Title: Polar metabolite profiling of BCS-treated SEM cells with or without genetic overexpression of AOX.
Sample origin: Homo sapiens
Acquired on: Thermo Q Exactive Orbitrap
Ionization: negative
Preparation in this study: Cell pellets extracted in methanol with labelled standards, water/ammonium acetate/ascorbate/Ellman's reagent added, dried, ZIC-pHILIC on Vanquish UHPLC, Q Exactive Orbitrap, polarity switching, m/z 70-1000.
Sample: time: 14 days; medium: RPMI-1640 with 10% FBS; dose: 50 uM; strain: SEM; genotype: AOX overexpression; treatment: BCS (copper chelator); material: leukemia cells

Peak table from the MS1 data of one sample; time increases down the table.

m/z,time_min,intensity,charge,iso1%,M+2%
130.017,3.10,7.2e4,-,-,-
227.129,3.10,6.5e4,-,-,-
145.123,3.10,6.3e4,-,-,-
371.017,3.12,8.1e4,-,-,-
492.876,3.13,2.2e5,-,-,-
236.105,3.13,8.3e4,-,-,-
239.129,3.13,6.5e4,-,-,-
257.049,3.13,6.2e4,-,-,-
179.054,3.15,1.9e5,-,-,-
491.883,3.15,1.8e5,-,-,-
521.991,3.15,1.7e5,-,-,-
366.351,3.15,1.2e5,-,-,-
149.041,3.15,1.2e5,-,-,-
111.020,3.15,6.9e4,-,-,-
93.019,3.15,5.8e4,-,-,-
446.906,3.17,5.8e4,-,-,-
256.046,3.18,4.1e5,-,-,-
148.987,3.18,2.8e5,-,-,-
371.066,3.18,1.2e5,-,-,-
127.003,3.18,1.1e5,-,-,-
115.003,3.18,8.6e4,-,-,-
452.967,3.18,7.9e4,-,-,-
219.968,3.18,7.7e4,-,-,-
243.160,3.18,7.3e4,-,-,-
153.992,3.20,2.8e5,-,-,-
480.890,3.20,1.6e5,-,-,-
166.040,3.20,8.5e4,-,-,-
378.987,3.22,1.1e6,-,-,-
447.036,3.22,6.2e4,-,-,-
147.030,3.23,2.5e5,-,-,-
287.997,3.23,2.0e5,-,-,-
178.928,3.23,1.8e5,-,-,-
170.001,3.23,1.3e5,-,-,-
148.946,3.23,1.3e5,-,-,-
694.893,3.23,1.0e5,-,-,-
157.051,3.23,9.6e4,-,-,-
182.009,3.23,9.1e4,-,-,-
117.056,3.23,8.6e4,-,-,-
186.113,3.25,4.1e5,-,-,-
128.035,3.25,2.6e5,-,-,-
151.000,3.25,1.4e5,-,-,-
171.013,3.25,1.3e5,-,-,-
672.909,3.25,1.2e5,-,-,-
136.040,3.25,1.1e5,-,-,-
244.945,3.25,7.9e4,-,-,-
149.044,3.25,7.0e4,-,-,-
127.040,3.25,6.2e4,-,-,-
411.004,3.27,6.5e4,-,-,-
167.994,3.28,8.5e5,-,-,-
290.979,3.28,6.4e5,-,-,-
382.973,3.28,6.2e5,-,-,-
322.980,3.28,3.1e5,-,-,-
238.072,3.28,2.8e5,-,-,-
101.061,3.28,2.7e5,-,-,-
413.959,3.28,2.6e5,-,-,-
143.071,3.28,1.7e5,-,-,-
212.973,3.28,1.6e5,-,-,-
93.001,3.28,9.5e4,-,-,-
277.975,3.28,6.1e4,-,-,-
106.995,3.28,6.0e4,-,-,-
504.913,3.30,6.1e4,-,-,-
133.994,3.30,3.2e5,-,-,-
76.970,3.30,2.4e5,-,-,-
379.991,3.30,2.1e5,-,-,-
165.997,3.30,2.0e5,-,-,-
88.004,3.30,1.9e5,-,-,-
95.980,3.30,1.5e5,-,-,-
908.839,3.30,1.4e5,-,-,-
404.929,3.30,1.4e5,-,-,-
106.736,3.30,1.4e5,-,-,-
348.978,3.30,1.2e5,-,-,-
126.987,3.30,8.8e4,-,-,-
323.983,3.30,8.2e4,-,-,-
297.243,3.30,6.0e4,-,-,-
301.994,3.30,5.9e4,-,-,-
673.914,3.30,5.9e4,-,-,-
179.000,3.33,4.2e5,-,-,-
321.965,3.33,3.6e5,-,-,-
383.966,3.33,3.6e5,-,-,-
204.981,3.33,2.9e5,-,-,-
462.900,3.33,2.6e5,-,-,-
584.908,3.33,1.8e5,-,-,-
888.855,3.33,1.2e5,-,-,-
151.998,3.33,1.2e5,-,-,-
368.973,3.33,1.0e5,-,-,-
135.030,3.35,6.0e5,-,-,-
195.003,3.35,5.3e5,-,-,-
204.976,3.35,1.4e5,-,-,-
159.066,3.35,1.2e5,-,-,-
135.971,3.35,1.1e5,-,-,-
321.974,3.35,8.3e4,-,-,-
574.918,3.35,7.2e4,-,-,-
458.856,3.37,9.7e4,-,-,-
89.024,3.38,9.2e5,-,-,-
216.933,3.38,5.4e5,-,-,-
260.922,3.38,5.4e5,-,-,-
161.009,3.38,3.9e5,-,-,-
71.014,3.38,2.3e5,-,-,-
122.024,3.38,1.3e5,-,-,-
163.985,3.38,1.3e5,-,-,-
155.071,3.38,1.2e5,-,-,-
125.996,3.38,1.2e5,-,-,-
275.013,3.38,1.0e5,-,-,-
398.995,3.38,9.5e4,-,-,-
291.982,3.38,8.8e4,-,-,-
370.929,3.38,6.9e4,-,-,-
458.842,3.40,1.2e5,-,-,-
458.963,3.40,1.0e5,-,-,-
250.145,3.40,7.9e4,-,-,-
552.934,3.40,3.8e5,-,-,-
392.986,3.40,2.6e5,-,-,-
74.991,3.40,2.2e5,-,-,-
164.035,3.40,1.1e5,-,-,-
136.990,3.40,9.7e4,-,-,-
426.843,3.42,1.1e5,-,-,-
554.934,3.42,6.6e4,-,-,-
886.857,3.43,3.4e5,-,-,-
154.014,3.43,2.3e5,-,-,-
154.994,3.43,1.9e5,-,-,-
553.940,3.43,1.1e5,-,-,-
212.002,3.43,8.3e4,-,-,-
244.026,3.43,7.0e4,-,-,-
135.986,3.45,1.2e6,-,-,-
220.018,3.45,4.4e5,-,-,-
379.007,3.45,2.5e5,-,-,-
94.996,3.45,2.0e5,-,-,-
207.995,3.45,1.5e5,-,-,-
149.009,3.45,1.1e5,-,-,-
248.080,3.45,1.0e5,-,-,-
133.017,3.45,1.0e5,-,-,-
235.170,3.45,8.7e4,-,-,-
298.047,3.45,8.2e4,-,-,-
263.954,3.45,6.7e4,-,-,-
461.907,3.47,6.4e5,-,-,-
448.920,3.47,2.8e5,-,-,-
184.969,3.48,3.0e5,-,-,-
113.960,3.48,2.0e5,-,-,-
878.865,3.48,1.8e5,-,-,-
145.050,3.48,1.7e5,-,-,-
458.976,3.50,1.2e5,-,-,-
876.868,3.50,5.3e5,1,41,-
87.045,3.50,4.5e5,-,-,-
856.884,3.50,4.5e5,-,-,-
205.160,3.50,1.4e5,-,-,-
341.956,3.50,7.9e4,-,-,-
96.977,3.50,7.4e4,-,-,-
426.913,3.53,9.1e5,-,-,-
398.002,3.53,3.7e5,-,-,-
180.996,3.53,2.2e5,-,-,-
167.958,3.53,1.9e5,-,-,-
294.968,3.53,1.2e5,-,-,-
157.962,3.53,1.1e5,-,-,-
269.248,3.53,9.6e4,-,-,-
262.961,3.53,9.1e4,-,-,-
520.962,3.54,3.1e5,-,-,-
152.971,3.55,1.3e6,-,-,-
366.978,3.55,1.1e6,-,-,-
122.007,3.55,6.1e5,-,-,-
150.986,3.55,5.8e5,-,-,-
106.996,3.55,3.4e5,-,-,-
426.701,3.55,3.3e5,-,-,-
141.955,3.55,3.3e5,-,-,-
149.993,3.55,2.5e5,-,-,-
109.987,3.55,1.8e5,-,-,-
97.983,3.55,1.3e5,-,-,-
131.035,3.55,1.0e5,-,-,-
426.890,3.57,7.0e5,-,-,-
248.973,3.57,6.4e5,-,-,-
855.890,3.57,5.8e5,-,-,-
153.988,3.57,4.2e5,-,-,-
184.952,3.57,4.1e5,-,-,-
152.982,3.57,3.9e5,-,-,-
85.029,3.57,3.1e5,-,-,-
165.019,3.57,2.6e5,-,-,-
231.954,3.57,2.4e5,-,-,-
108.975,3.57,2.3e5,-,-,-
151.963,3.60,9.9e5,-,-,-
367.970,3.60,8.4e5,-,-,-
153.006,3.60,7.4e5,-,-,-
190.970,3.60,4.2e5,-,-,-
144.959,3.60,3.9e5,-,-,-
384.943,3.60,3.6e5,-,-,-
295.963,3.60,2.8e5,-,-,-
223.028,3.60,2.6e5,-,-,-
166.985,3.60,2.3e5,-,-,-
80.980,3.60,2.3e5,-,-,-
414.919,3.60,1.7e5,-,-,-
188.952,3.60,1.5e5,-,-,-
277.145,3.60,1.1e5,-,-,-
430.929,3.62,1.0e6,1,20,-
427.172,3.62,3.0e5,-,-,-
293.952,3.62,4.3e5,-,-,-
187.960,3.62,4.1e5,-,-,-
302.966,3.62,2.7e5,-,-,-
151.993,3.62,2.5e5,-,-,-
291.949,3.62,2.3e5,-,-,-
169.008,3.62,1.7e5,-,-,-
426.877,3.64,8.9e5,-,-,-
268.046,3.65,1.1e6,-,-,-
114.968,3.65,1.1e6,-,-,-
